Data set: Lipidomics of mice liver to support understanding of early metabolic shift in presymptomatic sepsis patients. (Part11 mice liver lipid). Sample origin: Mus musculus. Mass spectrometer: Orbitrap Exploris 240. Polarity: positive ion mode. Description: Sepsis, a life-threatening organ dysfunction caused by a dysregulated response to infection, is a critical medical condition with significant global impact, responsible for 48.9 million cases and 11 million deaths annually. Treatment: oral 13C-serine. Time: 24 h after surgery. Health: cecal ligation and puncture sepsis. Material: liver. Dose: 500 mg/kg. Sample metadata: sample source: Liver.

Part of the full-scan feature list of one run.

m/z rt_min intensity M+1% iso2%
710.394 14.36 1.8e5 - -
955.758 14.36 1.5e5 92 -
926.688 14.36 1.3e5 - -
203.086 14.37 4.6e5 - -
732.580 14.37 3.9e5 54 -
870.695 14.37 3.3e5 79 -
639.660 14.37 1.9e5 - -
684.613 14.37 1.7e5 - -
783.576 14.37 1.6e5 - -
733.547 14.37 1.6e5 - -
730.575 14.37 1.6e5 - -
753.062 14.37 1.6e5 - -
681.845 14.37 1.5e5 - -
564.359 14.37 1.4e5 - -
730.534 14.37 1.2e5 - -
693.689 14.38 9.9e5 70 -
706.682 14.38 7.0e5 - -
738.598 14.38 5.1e5 72 -
735.734 14.38 4.9e5 71 46
749.750 14.38 4.2e5 70 48
772.274 14.38 3.5e5 - -
773.275 14.38 2.9e5 73 50
692.665 14.38 2.5e5 - -
950.802 14.38 2.2e5 68 -
1334.207 14.38 2.2e5 - -
800.568 14.38 2.1e5 - -
868.556 14.38 1.7e5 - -
777.572 14.38 1.6e5 - -
565.354 14.38 1.5e5 - -
868.645 14.38 1.3e5 - -
897.666 14.38 1.2e5 - -
1292.218 14.39 8.6e5 127 80
804.489 14.39 2.4e5 - -
781.581 14.39 2.3e5 - -
829.716 14.39 1.9e5 52 -
806.583 14.39 1.8e5 - -
798.263 14.39 1.6e5 - -
803.589 14.39 1.5e5 - -
978.833 14.39 1.3e5 - -
491.309 14.39 1.3e5 - -
692.620 14.39 1.2e5 - -
774.562 14.39 1.2e5 - -
681.688 14.40 5.0e5 - -
812.697 14.40 3.7e5 54 -
712.644 14.40 2.2e5 - -
662.833 14.40 1.6e5 - -
521.328 14.40 1.5e5 - -
690.501 14.40 1.5e5 - -
513.322 14.40 1.4e5 - -
660.569 14.41 8.5e5 63 29
934.345 14.41 4.1e5 89 58
682.692 14.41 3.6e5 30 -
656.583 14.41 2.8e5 55 -
834.679 14.41 2.7e5 72 -
671.560 14.42 2.8e5 - -
807.588 14.42 1.7e5 51 -
1267.262 14.43 3.4e5 113 89
1206.293 14.43 1.8e5 119 100
906.259 14.43 1.6e5 72 -
661.538 14.43 1.5e5 - -
712.579 14.44 3.9e5 50 21
1056.276 14.44 3.5e5 104 -
220.935 14.44 2.6e5 - -
1266.263 14.44 2.6e5 - -
839.625 14.44 1.2e5 - -
1071.329 14.46 8.6e5 93 63
1396.408 14.46 7.7e5 119 -
1070.328 14.46 7.6e5 - -
1410.415 14.46 7.1e5 130 -
1409.409 14.46 3.9e5 - -
1389.310 14.46 3.0e5 119 -
1395.397 14.46 2.1e5 - -
1370.207 14.46 1.7e5 - -
1369.165 14.46 1.7e5 129 -
224.956 14.46 1.6e5 - -
288.922 14.47 7.4e5 - -
304.896 14.47 1.4e5 - -
569.434 14.49 3.9e5 29 -
592.676 14.53 1.1e6 44 10
590.551 14.54 1.7e5 - -
1322.323 14.54 1.6e5 - -
906.259 14.56 7.0e5 88 72
763.563 14.56 1.3e5 - -
723.733 14.57 5.3e5 - -
724.737 14.57 4.3e5 59 -
563.422 14.57 3.8e5 37 20
547.449 14.57 1.9e5 46 -
963.322 14.57 1.4e5 - -
962.321 14.57 1.4e5 - -
418.880 14.57 1.2e5 - -
475.415 14.57 1.2e5 - -
213.164 14.58 7.2e5 17 -
201.164 14.58 3.7e5 - -
1071.908 14.58 3.0e5 80 33
1323.323 14.58 2.1e5 111 68
227.180 14.58 1.8e5 - -
688.600 14.58 1.5e5 58 -
1244.436 14.59 8.4e5 118 -
525.463 14.59 6.9e5 21 -
624.629 14.59 3.6e5 50 35
646.611 14.59 2.4e5 65 -
1209.297 14.59 2.1e5 70 68
1216.397 14.59 1.7e5 119 96
890.317 14.59 1.3e5 73 -
1229.400 14.60 2.3e5 119 -
268.219 14.60 1.3e5 - -
684.627 14.62 2.9e5 52 -
1206.300 14.62 2.7e5 95 74
550.475 14.62 2.4e5 45 -
1204.314 14.62 1.5e5 118 -
1262.366 14.62 1.3e5 107 91
735.736 14.62 1.2e5 66 -
662.646 14.63 2.3e5 - -
663.648 14.63 1.6e5 45 -
709.718 14.67 5.2e5 57 26
618.619 14.67 4.8e5 49 21
674.585 14.67 1.9e5 - -
675.588 14.67 1.4e5 - -
1498.465 14.68 6.5e5 139 -
1484.433 14.68 4.6e5 115 103
1470.426 14.68 4.0e5 139 -
1483.428 14.68 2.4e5 - -
1463.329 14.68 1.5e5 145 -
1145.347 14.74 4.2e5 98 70
1144.346 14.74 3.5e5 - -
1009.363 14.75 2.6e5 89 50
1008.363 14.75 2.2e5 - -
684.650 14.77 9.1e5 47 10
341.305 14.77 3.9e5 - -
698.665 14.77 3.7e5 59 -
625.577 14.77 2.3e5 40 -
709.519 14.77 2.2e5 41 -
607.566 14.78 9.1e5 45 12
670.635 14.78 7.0e5 41 -
715.546 14.78 3.9e5 43 -
705.517 14.78 2.0e5 60 -
846.293 14.78 1.8e5 85 58
783.534 14.78 1.3e5 - -
668.620 14.79 1.3e5 - -
913.747 14.83 1.3e5 78 -
1318.456 14.84 3.7e5 121 -
802.389 14.84 3.4e5 40 24
1304.419 14.84 2.7e5 103 76
798.639 14.84 2.5e5 62 22
908.791 14.84 1.9e5 60 -
1303.420 14.84 1.8e5 - -
1290.414 14.84 1.6e5 93 85
803.592 14.85 1.3e5 52 -
269.226 14.87 2.3e5 28 -
1458.233 14.87 1.4e5 117 -
638.692 14.88 1.2e5 - -
738.617 14.89 5.7e5 56 22
980.278 14.89 3.8e5 97 90
689.569 14.89 1.5e5 31 -
688.601 14.90 6.4e5 52 29
632.634 14.91 1.1e6 55 29
709.720 14.91 2.7e5 54 -
684.614 14.91 2.5e5 60 -
687.507 14.93 1.6e5 - -
760.644 14.93 1.3e5 - -
732.617 14.94 9.4e5 47 15
753.546 14.94 3.9e5 63 30
1309.218 14.94 3.4e5 106 93
1420.166 14.94 1.7e5 99 -
756.555 14.94 1.3e5 - -
800.716 14.95 5.4e5 47 -
788.678 14.95 5.4e5 57 16
786.700 14.95 5.2e5 42 -
757.649 14.95 4.2e5 - -
1308.215 14.95 2.3e5 - -
724.537 14.95 1.5e5 - -
782.082 14.95 1.2e5 - -
793.613 14.96 1.8e5 - -
662.498 14.96 1.3e5 - -
841.690 14.98 6.0e5 45 -
794.619 14.98 2.1e5 - -
832.577 14.98 1.3e5 - -
1400.265 14.98 1.3e5 83 -
816.602 14.99 4.9e5 - -
1220.365 14.99 3.4e5 58 42
1218.365 14.99 2.5e5 105 -
788.478 14.99 1.3e5 - -
1464.991 15.00 1.2e5 87 -
736.643 15.01 1.2e5 51 -
687.568 15.03 1.2e5 - -
1082.382 15.05 2.0e5 - -
770.564 15.06 2.3e5 - -
892.542 15.06 2.1e5 - -
652.660 15.06 1.8e5 - -
740.676 15.06 1.5e5 - -
238.099 15.06 1.3e5 - -
826.669 15.08 6.5e5 55 -
882.734 15.08 6.0e5 58 -
1393.474 15.08 5.4e5 100 75
440.358 15.08 3.1e5 - -
645.489 15.08 2.8e5 - -
452.395 15.08 2.6e5 - -
344.228 15.08 2.1e5 - -
739.886 15.08 2.1e5 106 -
778.582 15.08 1.9e5 - -
227.448 15.08 1.9e5 - -
424.897 15.08 1.8e5 - -
239.008 15.08 1.6e5 - -
704.516 15.08 1.5e5 - -
849.520 15.08 1.5e5 - -
664.661 15.08 1.5e5 - -
573.359 15.08 1.3e5 - -
227.175 15.08 1.3e5 - -
853.681 15.09 9.4e5 - -
1392.473 15.09 3.9e5 - -
713.551 15.09 2.5e5 - -
885.598 15.09 2.2e5 - -
643.484 15.09 2.1e5 - -
331.248 15.09 2.1e5 - -
776.573 15.09 1.9e5 - -
467.316 15.09 1.8e5 - -
476.307 15.09 1.8e5 - -
701.523 15.09 1.7e5 - -
695.022 15.09 1.7e5 - -
638.654 15.09 1.6e5 - -
733.542 15.09 1.3e5 - -
743.544 15.09 1.2e5 - -
203.086 15.10 4.7e5 - -
745.547 15.10 2.5e5 - -
720.538 15.10 2.3e5 114 -
565.354 15.10 1.6e5 - -
796.587 15.10 1.6e5 - -
543.340 15.10 1.4e5 - -
280.890 15.10 1.3e5 - -
278.893 15.11 3.0e5 - -
724.582 15.11 1.6e5 - -
227.452 15.11 1.5e5 - -
926.759 15.13 3.5e5 73 -
875.652 15.13 3.2e5 66 -
871.698 15.13 1.8e5 - -
891.625 15.13 1.7e5 - -
898.725 15.13 1.5e5 - -
913.747 15.13 1.5e5 - -
899.732 15.13 1.4e5 - -
552.490 15.14 4.5e5 43 -
1054.297 15.17 3.0e5 100 93
1445.946 15.17 2.0e5 88 45
1440.991 15.19 6.3e5 88 37
757.649 15.21 7.3e5 - -
941.779 15.21 2.1e5 56 -
1471.960 15.22 1.3e6 89 44
1449.980 15.22 6.7e5 96 44
1493.938 15.22 3.6e5 89 44
746.659 15.22 3.0e5 23 -
936.822 15.22 2.8e5 52 21
675.591 15.22 2.6e5 47 -
1293.385 15.22 1.9e5 110 83
992.883 15.22 1.8e5 75 -
599.504 15.22 1.6e5 39 -
1487.930 15.22 1.5e5 118 61
964.852 15.22 1.3e5 74 -
372.244 15.22 1.2e5 - -
691.564 15.22 1.2e5 - -
1292.383 15.22 1.2e5 - -
670.634 15.23 1.8e5 - -
764.573 15.23 1.2e5 79 -
473.377 15.23 1.2e5 - -
826.670 15.25 1.8e5 59 -
906.849 15.25 1.4e5 68 -
841.247 15.25 1.3e5 157 -
908.791 15.25 1.3e5 68 -
966.756 15.27 2.6e5 66 26
987.683 15.27 1.7e5 74 -
971.710 15.27 1.6e5 87 -
1410.430 15.28 1.1e6 132 -
1466.493 15.28 2.5e5 120 -
1493.023 15.28 2.0e5 93 -
1156.401 15.30 1.4e5 91 91
708.629 15.30 1.3e5 57 -
712.645 15.32 2.7e5 41 -
717.601 15.32 1.5e5 54 -
768.708 15.32 1.3e5 63 -
916.739 15.34 1.4e5 75 -
864.707 15.34 1.4e5 61 -
869.663 15.34 1.2e5 - -
963.684 15.37 2.9e5 - -
948.714 15.37 1.8e5 - -
870.696 15.40 3.2e5 74 19
764.675 15.40 2.1e5 54 22
875.652 15.40 1.9e5 46 -
820.737 15.40 1.3e5 - -
769.633 15.40 1.3e5 57 -
995.330 15.40 1.3e5 76 51
992.772 15.41 7.2e5 79 30
1013.699 15.41 5.9e5 72 33
997.727 15.41 5.3e5 77 28
942.754 15.41 4.2e5 63 -
926.760 15.41 3.5e5 73 24
1048.835 15.41 2.2e5 80 39
964.689 15.41 2.0e5 43 -
1034.818 15.41 1.7e5 86 34
1443.006 15.41 1.6e5 91 54
1020.801 15.41 1.3e5 94 -
998.815 15.41 1.3e5 63 -
878.255 15.42 3.8e5 134 -
947.710 15.42 2.6e5 - -
1128.315 15.43 2.2e5 104 -
1469.022 15.44 1.1e6 103 49
1451.994 15.44 1.9e5 77 43
1473.977 15.45 4.1e5 106 43
623.002 15.46 1.7e5 90 -
795.648 15.46 1.2e5 - -
1484.449 15.47 6.0e5 131 -
1495.038 15.47 1.3e5 66 -
790.691 15.48 1.7e5 54 -
861.635 15.50 1.2e5 53 -
840.707 15.52 2.1e5 47 -
845.663 15.52 1.3e5 56 -
968.770 15.54 1.2e6 69 30
973.726 15.54 8.5e5 61 23
1024.832 15.54 4.0e5 72 28
1010.817 15.54 2.2e5 81 32
989.700 15.55 8.4e5 74 34
996.801 15.55 2.5e5 66 -
842.722 15.55 1.8e5 81 -
847.676 15.55 1.2e5 54 -
994.788 15.55 1.2e5 88 -
942.754 15.57 2.7e5 - -
964.689 15.57 1.6e5 - -
948.716 15.57 1.6e5 - -
481.413 15.57 1.5e5 93 -
868.738 15.58 5.6e5 62 -
915.265 15.58 5.3e5 162 -
892.739 15.58 5.2e5 63 -
873.693 15.58 3.5e5 58 -
913.668 15.58 3.3e5 74 -
889.667 15.58 2.8e5 58 31
897.696 15.58 2.8e5 82 -
919.263 15.58 1.4e5 - -
910.786 15.58 1.3e5 - -
934.787 15.58 1.3e5 - -
816.708 15.59 2.7e5 59 -
821.663 15.59 2.0e5 49 -
949.801 15.59 1.4e5 - -
872.770 15.59 1.3e5 - -
778.582 15.61 1.2e5 - -
939.684 15.62 9.7e5 64 -
960.801 15.62 3.1e5 92 -
921.767 15.62 1.8e5 - -
887.652 15.62 1.5e5 81 -
923.710 15.63 1.1e6 77 -
899.709 15.63 7.3e5 59 -
950.816 15.63 4.9e5 65 -
916.687 15.63 4.0e5 - -
937.806 15.63 1.5e5 - -
871.680 15.63 1.5e5 59 -
934.880 15.63 1.4e5 60 -
972.801 15.64 1.3e6 76 -
922.786 15.64 3.7e5 - -
866.723 15.64 2.4e5 61 -
986.817 15.65 8.9e5 69 32
985.796 15.65 1.7e5 - -
1202.335 15.65 1.6e5 118 -
687.506 15.65 1.3e5 - -
1471.037 15.66 2.1e5 104 52
830.722 15.66 2.0e5 50 -
880.717 15.68 1.1e6 67 23
936.780 15.68 6.5e5 85 27
922.767 15.68 3.1e5 - -
901.647 15.68 2.5e5 73 -
989.699 15.69 8.7e5 71 39
973.725 15.69 7.6e5 79 -
885.673 15.69 5.5e5 64 -
1024.832 15.69 4.3e5 86 48
908.748 15.69 3.0e5 68 -
1010.816 15.69 2.6e5 66 -
1050.849 15.69 1.9e5 60 -
839.622 15.69 1.3e5 - -
994.786 15.70 5.1e5 85 -
752.634 15.70 4.3e5 57 15
999.742 15.70 3.5e5 68 23
1015.714 15.70 3.2e5 84 -
745.628 15.70 1.5e5 59 -
869.742 15.72 3.3e5 - -
740.676 15.72 3.0e5 61 -
889.667 15.72 2.7e5 - -
874.697 15.72 2.4e5 51 -
796.740 15.72 2.0e5 52 -
925.804 15.72 1.7e5 - -
779.107 15.72 1.2e5 - -
952.775 15.73 1.1e6 128 -
952.273 15.73 5.2e5 - -
766.692 15.74 1.5e5 - -
906.755 15.76 1.9e5 76 -
848.768 15.76 1.8e5 57 -
792.707 15.77 3.6e5 57 -
797.664 15.77 2.2e5 59 -
911.713 15.77 1.3e5 72 -
932.770 15.78 1.4e5 70 -
778.581 15.78 1.2e5 - -
962.817 15.79 1.0e6 63 27
948.800 15.79 8.7e5 60 -
961.797 15.79 2.4e5 - -
757.556 15.80 1.2e5 - -
915.684 15.81 1.3e6 60 -
